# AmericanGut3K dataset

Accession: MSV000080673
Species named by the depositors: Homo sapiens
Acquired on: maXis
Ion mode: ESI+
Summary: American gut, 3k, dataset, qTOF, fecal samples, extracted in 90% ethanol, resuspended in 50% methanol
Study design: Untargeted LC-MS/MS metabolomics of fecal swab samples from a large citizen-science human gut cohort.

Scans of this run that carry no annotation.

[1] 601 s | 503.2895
503.2837 100
501.3742 13
457.2809 8
165.9243 7
101.0670 5
333.1717 5
379.6654 5
107.9570 5
271.9777 5
249.1335 5
439.2291 5
491.2306 5
93.0735 4
259.1045 4
190.9035 4
87.0518 4
166.0468 4
367.9940 4
368.2023 4
452.2654 4
411.2735 4
463.9945 4
486.3047 4
437.1976 3
313.0191 3
339.0834 3
263.1180 3

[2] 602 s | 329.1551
329.1568 100
90.9772 24
327.1450 15
283.1508 12
158.9619 10
191.0271 10
294.2111 9
207.1203 8
165.1121 8
327.3380 6
186.2198 6
280.9656 6
327.3846 6
272.1505 5

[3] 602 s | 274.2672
80.9496 100
162.0821 63
229.1561 63
229.1130 48
88.0688 46
205.9602 46
140.0663 37
204.9844 33

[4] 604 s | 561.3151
559.3837 100
559.5172 45
310.3091 10
282.2829 7
226.9597 6
559.1444 5
223.9868 4
88.0446 4
515.3262 4
158.9607 4
183.0640 4
224.0997 4
338.8026 4
392.9944 4
460.8626 3
492.2626 3
265.2787 3
281.2468 3
515.2958 3
558.3691 3
135.0013 3
289.1665 3
249.9030 3
255.0967 3
518.3212 3
273.1408 3
430.8302 3
203.1298 3
386.9792 3
216.9254 2
222.9665 2
256.9629 2
430.9169 2
470.3054 2
435.2233 2
191.8908 2

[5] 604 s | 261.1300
261.1310 100
248.2826 6
90.9785 4
149.0579 4
192.9472 4
215.0330 3

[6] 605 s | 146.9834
123.9644 100
121.9682 9
122.9735 6
124.9689 3
132.9619 3
94.0662 3
116.9486 3

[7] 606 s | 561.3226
561.3245 100
559.3799 61
559.5212 33
90.9760 7
310.3056 7
515.3210 5
282.2826 5
178.8614 4
87.0450 4
365.2065 4
388.2422 4
278.1935 3
197.9748 3
457.2808 3
242.9352 3
226.9476 3
541.8538 3
558.2769 3
559.7856 3
135.1155 3
184.8893 3
541.3912 3
225.8889 3
421.2904 3
242.2892 3
273.0973 3
522.9885 3
158.9617 2
248.0882 2
427.1519 2
529.2817 2
559.1363 2
297.0759 2
390.9486 2
411.2682 2
479.9919 2

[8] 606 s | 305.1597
305.1573 100
303.1375 15
259.1472 11
136.9823 10
303.1094 10
82.9446 8
169.9769 8
163.1107 8
285.2959 6
222.9743 6

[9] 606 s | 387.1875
385.2586 100
341.1919 38
385.2251 23
80.9500 9
336.1847 8
329.0557 8
163.0025 7
189.0066 7
95.0861 7
326.0379 7
343.1925 7
181.9512 7
220.9482 7
231.1219 6
371.2473 6
216.9234 6
342.1962 6
255.1291 5

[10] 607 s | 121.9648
121.9655 100
122.0968 35
121.0777 7
120.9637 5

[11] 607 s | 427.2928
90.9766 100
326.1881 49
350.3519 40
203.0228 38
381.3003 35
107.9664 32
177.0980 29
185.8883 28
148.9396 26
230.0716 26
222.9746 25
242.2840 25
184.8869 23
381.2630 23
425.2861 23
391.0600 21
425.1361 20
191.9796 18
425.2085 18
361.0471 17

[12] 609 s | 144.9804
121.9666 100
144.9827 21
131.9632 12
123.9664 5

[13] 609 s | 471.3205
430.0302 100
354.7596 81
468.3596 75
174.9209 73
373.0303 73
469.3163 65
304.9185 63
149.0120 62
226.0889 62
404.9756 62
453.3522 62
133.0893 58
216.9246 58
138.9838 56
311.0319 54
469.2124 54
203.0691 52
305.0537 52
82.9410 50
200.9230 50
197.1342 48
232.9953 48
424.9486 48
429.0462 48
468.2143 48
161.0205 46
337.1360 46
162.9981 42
425.3142 42
469.3556 42
80.9460 40
304.9750 40
313.9588 40
337.2291 40
353.2637 40
467.4222 40

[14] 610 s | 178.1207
178.1220 100
119.0486 12
120.0590 10
91.0532 8
138.0746 7
93.9540 7
162.1080 7
120.0849 5

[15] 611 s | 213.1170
195.1168 100
85.0841 67
119.0575 62
170.1727 44

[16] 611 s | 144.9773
121.9668 100
131.9605 32
123.9645 4
122.9685 3

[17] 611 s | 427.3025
427.3028 100
90.9750 6
176.0292 5
387.0068 5
425.3603 4
364.2218 4
184.8882 4
239.1538 4
319.1450 3
404.6826 3
359.2179 3
384.0085 3
425.2627 3
217.1160 3
190.9719 3
366.0266 3
401.0502 3
186.0533 3
340.7740 3
425.2204 3
164.9210 3
290.9711 3
365.9752 3
390.9748 3

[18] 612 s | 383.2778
383.2729 100
87.0441 15
216.9194 12
80.9495 11
381.2104 10
177.1002 9
299.2236 9
228.1183 9
121.1002 8
117.0913 7
129.0448 7
301.0028 6
381.3730 6
381.1680 6
235.0896 5
143.1234 5
381.3138 5

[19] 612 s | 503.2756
503.2808 100
457.2782 8
501.3833 6
379.2804 6
411.2752 6
501.2943 5
87.0502 5
320.8576 4
209.0807 4
458.2768 4
437.1861 4
399.2328 4
165.9258 4
266.9198 3
274.1223 3
279.1223 3
337.2408 3
438.1975 3
427.2466 3
500.2939 3
433.1721 3
500.8124 3
373.2003 3
418.9027 3
395.0188 3
445.2642 3
461.9504 3
324.0439 3
101.0730 2
216.9162 2
409.1024 2

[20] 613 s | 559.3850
559.3818 100
556.3739 9
87.0438 7
203.1230 7
434.0853 6
374.0219 6
371.2271 6
422.9689 5
515.3170 5
557.3751 5
197.9994 5
140.9014 5
158.9678 4
227.0093 4
494.4083 4
535.1792 4
537.8873 4
305.9467 4
90.9760 4
205.0782 4
226.9165 4
480.3869 4
478.8949 4
496.0075 4
202.9004 4
329.1013 4
173.1116 4
291.2067 4
111.0071 3
184.9778 3
284.8093 3
385.8075 3
399.2255 3
437.6637 3
442.1987 3
242.8399 3

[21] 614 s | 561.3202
559.3801 100
559.5182 50
310.3055 13
515.3082 12
216.9218 9
302.0793 8
190.9672 6
516.9561 6
314.8747 6
309.3237 6
326.9622 6
400.2413 6
343.0411 5
513.3453 5
518.9908 5
539.8010 5
80.9473 5
90.9779 5
493.3549 5
559.6359 5
472.3278 5
491.4084 5
245.1615 5
282.2816 5
342.9100 5
393.2116 4
411.2646 4
558.8857 4
305.0027 4
558.0889 4
233.0666 4
247.0685 4
405.1808 4
454.9921 4
457.2840 4
484.9939 4

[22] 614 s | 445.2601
443.3343 100
336.9793 40
399.2363 40
376.9771 33
439.9394 30
237.1112 28
383.2181 25
143.9570 24
184.8906 23
241.0691 23
295.3003 22
379.9628 22
306.8963 21
299.1518 19
275.0840 19
254.9451 18
368.3564 18
443.2224 15
310.2074 14
362.9684 14
443.4548 14
442.7748 14

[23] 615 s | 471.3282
471.3292 100
81.0303 7
107.9685 6
339.1703 6
165.0458 6
427.2690 6
469.3965 6
197.0117 6
406.3454 5
158.9632 5
219.0593 5
451.3776 5
117.0898 5
468.3044 5
119.9998 4
375.0717 4
469.3006 4
122.9352 4
408.2570 4
409.2087 4
469.0269 3

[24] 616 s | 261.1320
261.1298 100
90.9759 11
234.1745 6
251.8934 5
178.1606 4

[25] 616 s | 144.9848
121.9663 100
144.9823 25
131.9614 16
123.9698 5

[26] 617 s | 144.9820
121.9661 100
144.9838 20
131.9615 14
132.9639 2

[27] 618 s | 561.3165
561.3245 100
559.3845 69
559.5143 58
515.3173 10
226.9501 9
282.2818 6
90.9762 5
158.9626 5
479.0256 4
177.0524 4
519.0895 4
303.8096 3
225.0711 3
363.1546 3
440.0985 3
310.3093 3
348.3437 3
558.3591 3
395.1396 3
281.2859 3
359.1776 3
483.2893 3
516.3243 3
142.9389 3
145.0883 3
273.1640 3
375.0795 3
491.0367 3
174.9502 3
247.1774 3
262.2979 3
557.6475 3
161.0754 2
240.2671 2
521.0098 2
372.2448 2

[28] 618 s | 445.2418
445.2396 100
443.3321 13
443.2916 7
399.2325 6
424.5088 4
241.0499 4
357.1872 4
132.0023 4
400.2274 4
312.9893 3
388.1775 3
162.1124 3
442.3479 3
189.0121 3
429.1991 3
419.9940 3
231.9912 3
283.1461 2
378.9966 2
443.2284 2
387.2080 2
376.9448 2
391.2085 2
185.0621 2
184.8707 2

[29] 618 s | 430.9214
429.2815 100
428.3073 33
226.9474 18
429.3176 18
158.9611 10
429.1840 9
428.2583 9
393.0027 7
90.9778 7
334.1205 7
242.1454 6
369.3197 6
200.9523 6
428.1941 6
362.9461 6

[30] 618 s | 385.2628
383.2769 100
341.1910 24
80.9490 20
216.9196 18
283.1462 16
248.9732 12
321.3103 12
175.1311 12
82.9465 11
318.9873 10
90.9737 9
155.0666 9
237.2252 8
315.1367 8
383.1160 8
338.3380 7

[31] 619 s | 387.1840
385.2505 100
385.2914 62
341.2006 51
342.1984 46
341.1094 28
80.9457 24
126.0178 20
151.1442 20
184.8815 20
134.0220 20
218.9147 20
200.0950 19
187.0340 17
252.8744 15
341.1540 14
200.0627 14
250.9689 13
162.9943 12
304.9826 12
340.7847 12
351.1917 12
318.9836 11
340.9565 11

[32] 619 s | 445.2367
445.2392 100
443.3160 31
90.9770 13
399.2426 12
206.8942 10
259.1239 9
341.2099 8
400.2392 8
224.9675 8
158.9635 7
355.4385 7
377.0022 6
156.0375 6
442.9958 6
80.9477 5
427.2937 4
148.9360 4
216.9226 4
226.9498 4

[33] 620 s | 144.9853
121.9654 100
144.9828 31
131.9586 20
123.9659 3
118.0622 2

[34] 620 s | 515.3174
291.0056 100
474.8904 97
469.3126 92
214.9967 82
512.4806 82
323.1042 79
513.1873 77
475.0134 72
157.1257 64
256.2800 64
273.1364 64
276.8781 62
381.3080 62
513.4229 62
280.2600 59
283.2664 59
475.1889 59
106.9604 56
450.9537 56
140.9760 54
255.2289 54
451.1628 54
469.3543 54
474.1645 49
477.4197 49
468.9759 46
513.5101 46
101.0739 44
284.2694 44
472.9696 41

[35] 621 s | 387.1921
387.1975 100
385.2560 39
341.1911 14
385.2974 8
80.9463 6
184.8900 6
385.3513 5
96.9263 5
213.0728 4
218.9183 4
317.1391 3
341.3451 3
189.0122 3
206.8861 3
216.9642 3
257.2278 3
269.0758 3
151.1495 3
253.1022 3
297.2206 3
299.1422 3
216.9202 2
279.1963 2
385.2171 2

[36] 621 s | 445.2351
443.3007 100
399.2313 62
400.2505 49
343.2003 26
276.9524 22
426.3556 21
353.2274 20
443.2035 20
242.1015 19
310.8367 19
443.1655 19
443.2473 19
251.1900 18
184.8828 16
378.9724 15
385.2282 15

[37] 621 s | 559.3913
559.3832 100
515.3165 10
411.2778 10
557.3656 7
259.1105 6
353.2376 6
556.3655 6
87.0470 6
373.2457 5
492.9116 5
556.4130 5
261.1834 5
390.9162 5
81.0326 5
521.0192 5
90.9712 4
355.1895 4
253.1468 4
320.2111 4
437.1866 4
556.8738 4
240.9657 4
285.8148 4
390.9685 4
399.2368 4
557.4380 4
355.1515 3
478.9782 3
503.2723 3
513.2554 3
516.3260 3
486.3048 3
491.2121 3
213.1138 3
400.2548 3
557.7418 3

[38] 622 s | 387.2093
385.2605 100
341.1940 54
216.9225 33
379.0470 21
342.1949 20
319.0052 17
344.9686 15
82.9448 14
80.9459 13
340.2649 13
251.0085 10
342.1682 8

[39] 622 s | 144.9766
121.9662 100
131.9597 17
123.9619 4
92.9710 3
122.9676 3

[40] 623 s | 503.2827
503.2820 100
457.2788 13
501.3802 11
437.1917 10
399.2385 8
501.3262 7
310.1396 6
261.1130 5
442.9723 5
80.9513 4
388.8374 4
463.0223 4
134.9914 4
409.1475 4
440.9993 4
212.0165 4
366.9808 4
501.2322 3
198.1472 3
353.2260 3
400.2339 3
140.0633 3
183.0623 3
460.9801 3
217.0773 3
268.9724 3
461.3234 3
311.9288 2
381.2597 2
434.9616 2
288.9796 2
368.9833 2
298.9704 2
